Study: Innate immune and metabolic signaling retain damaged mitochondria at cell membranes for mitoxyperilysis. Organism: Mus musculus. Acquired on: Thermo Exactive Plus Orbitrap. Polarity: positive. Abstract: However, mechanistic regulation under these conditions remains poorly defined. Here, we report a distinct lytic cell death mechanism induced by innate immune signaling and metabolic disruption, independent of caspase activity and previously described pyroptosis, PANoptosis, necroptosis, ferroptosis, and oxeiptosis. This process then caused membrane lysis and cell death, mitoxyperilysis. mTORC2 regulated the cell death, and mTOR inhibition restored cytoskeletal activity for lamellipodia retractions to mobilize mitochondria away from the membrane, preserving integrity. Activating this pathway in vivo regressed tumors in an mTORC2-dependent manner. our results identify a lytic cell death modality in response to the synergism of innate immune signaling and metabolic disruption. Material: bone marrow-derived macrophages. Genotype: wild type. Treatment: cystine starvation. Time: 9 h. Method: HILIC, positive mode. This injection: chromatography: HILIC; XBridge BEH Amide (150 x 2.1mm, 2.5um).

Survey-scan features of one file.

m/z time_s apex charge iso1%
214.987 2344 2.9e5 - -
171.989 2344 2.8e5 - -
545.905 2349 2.6e5 - -
187.977 2349 2.6e5 - -
169.966 2349 2.3e5 - -
99.044 2363 4.3e5 - -
97.065 2363 3.5e5 - -
139.075 2363 3.1e5 - -
61.042 2363 3.0e5 - -
125.060 2368 2.4e5 - -
235.169 2373 2.1e5 - -
129.091 2378 2.8e5 - -
123.080 2383 3.5e5 - -
62.049 2392 2.9e5 - -
127.112 2392 2.4e5 - -
146.165 2395 1.0e6 1 9
101.060 2400 3.8e5 - -
104.071 2400 2.2e5 - -
111.080 2409 3.6e5 - -
223.111 2409 2.6e5 - -
179.106 2417 3.2e5 - -
143.107 2417 3.1e5 - -
141.091 2419 4.4e5 - -
113.060 2421 4.5e5 - -
208.190 2424 9.4e5 - -
69.070 2426 2.2e5 - -
270.250 2426 2.1e5 - -
88.076 2436 1.3e6 1 5
153.091 2436 3.0e5 - -
171.101 2439 2.7e5 - -
209.096 2443 2.3e5 - -
157.122 2446 2.2e5 - -
298.281 2448 6.8e5 - -
543.906 2448 4.2e5 - -
525.895 2448 3.4e5 - -
197.001 2456 4.9e5 - -
153.979 2456 4.1e5 - -
190.987 2456 3.0e5 - -
127.075 2463 3.5e5 - -
119.085 2480 7.3e5 - -
315.308 2482 8.2e5 - -
85.065 2482 2.8e5 - -
96.995 2485 2.4e5 - -
115.075 2487 5.9e5 - -
161.024 2492 4.5e5 - -
269.247 2495 9.9e5 - -
125.096 2495 3.7e5 - -
208.991 2495 3.1e5 - -
168.998 2500 7.2e5 - -
118.086 2504 1.9e6 1 6
74.060 2507 2.2e6 - -
165.054 2509 1.6e6 - -
87.092 2509 1.5e6 1 3
161.096 2509 1.4e6 - -
203.106 2509 4.7e5 - -
76.039 2509 4.3e5 - -
102.091 2509 4.1e5 - -
137.060 2509 3.8e5 - -
103.087 2512 6.5e5 - -
75.055 2512 6.3e5 - -
239.127 2512 2.2e5 - -
101.071 2514 1.3e6 - -
83.060 2514 1.0e6 - -
119.081 2514 8.7e5 - -
128.118 2514 3.3e5 - -
87.055 2514 2.7e5 - -
179.093 2514 2.1e5 - -
85.076 2517 2.7e6 1 4
189.058 2517 1.0e6 - -
165.021 2517 9.0e5 - -
89.071 2517 5.6e5 - -
124.087 2517 5.4e5 - -
126.103 2517 5.3e5 - -
147.011 2517 4.3e5 - -
98.071 2517 4.2e5 - -
253.216 2517 3.1e5 - -
271.226 2517 3.0e5 - -
194.117 2517 3.0e5 - -
297.242 2517 2.6e5 - -
191.073 2517 2.5e5 - -
279.231 2517 2.4e5 - -
168.982 2517 2.2e5 - -
140.082 2517 2.2e5 - -
299.257 2519 3.7e5 - -
229.050 2519 2.6e5 - -
281.247 2519 2.2e5 - -
251.185 2521 2.9e5 - -
123.080 2524 7.0e5 - -
121.101 2524 2.7e5 - -
201.160 2524 2.6e5 - -
123.117 2524 2.4e5 - -
207.159 2524 2.2e5 - -
135.117 2524 2.1e5 - -
181.122 2524 2.1e5 - -
399.250 2526 1.3e6 1 18
276.195 2526 1.0e6 - -
149.060 2526 8.3e5 - -
330.263 2526 2.8e5 - -
171.138 2526 2.7e5 - -
142.159 2526 2.6e5 - -
195.138 2526 2.6e5 - -
199.169 2529 9.4e5 1 14
111.117 2529 5.7e5 - -
158.154 2529 4.7e5 - -
163.076 2529 3.6e5 - -
228.195 2529 3.3e5 - -
388.316 2529 3.0e5 - -
336.310 2529 2.9e5 - -
291.252 2529 2.5e5 - -
304.247 2529 2.5e5 - -
149.023 2531 2.5e6 1 8
279.158 2531 9.0e5 1 15
290.268 2531 5.6e5 - -
208.169 2531 4.5e5 - -
205.086 2531 3.5e5 - -
236.074 2531 3.5e5 - -
209.165 2531 2.7e5 - -
324.216 2531 2.3e5 - -
219.047 2534 8.4e5 - -
210.993 2534 5.6e5 - -
288.253 2534 2.2e5 - -
328.266 2534 2.1e5 - -
199.001 2536 6.7e5 1 7
229.003 2539 3.2e5 - -
113.107 2541 4.0e5 - -
125.107 2551 1.2e6 - -
122.096 2553 2.8e6 1 7
115.123 2553 2.5e5 - -
338.341 2553 2.2e5 1 20
170.129 2566 1.3e6 1 10
238.191 2566 6.2e5 1 13
210.160 2568 4.5e5 1 13
209.201 2578 6.5e5 1 12
588.926 2578 5.1e5 - -
252.019 2578 3.8e5 - -
570.915 2580 2.2e6 1 31
566.920 2583 1.8e6 1 41
195.185 2583 1.7e6 1 13
525.894 2583 1.2e6 1 34
584.931 2583 7.4e5 - -
543.905 2583 6.1e5 - -
564.926 2583 3.6e5 - -
181.170 2588 1.8e6 1 11
98.071 2588 2.6e5 - -
274.273 2590 1.6e6 1 15
111.092 2590 1.4e6 - -
167.154 2595 2.5e6 1 11
266.222 2600 3.2e5 1 21
153.138 2602 2.6e6 1 10
246.242 2602 6.4e5 1 13
204.149 2607 2.3e5 - -
242.284 2610 9.8e5 1 15
123.079 2612 2.5e5 - -
218.211 2619 3.0e5 1 17
181.170 2632 6.3e5 - -
167.154 2654 1.1e6 1 11
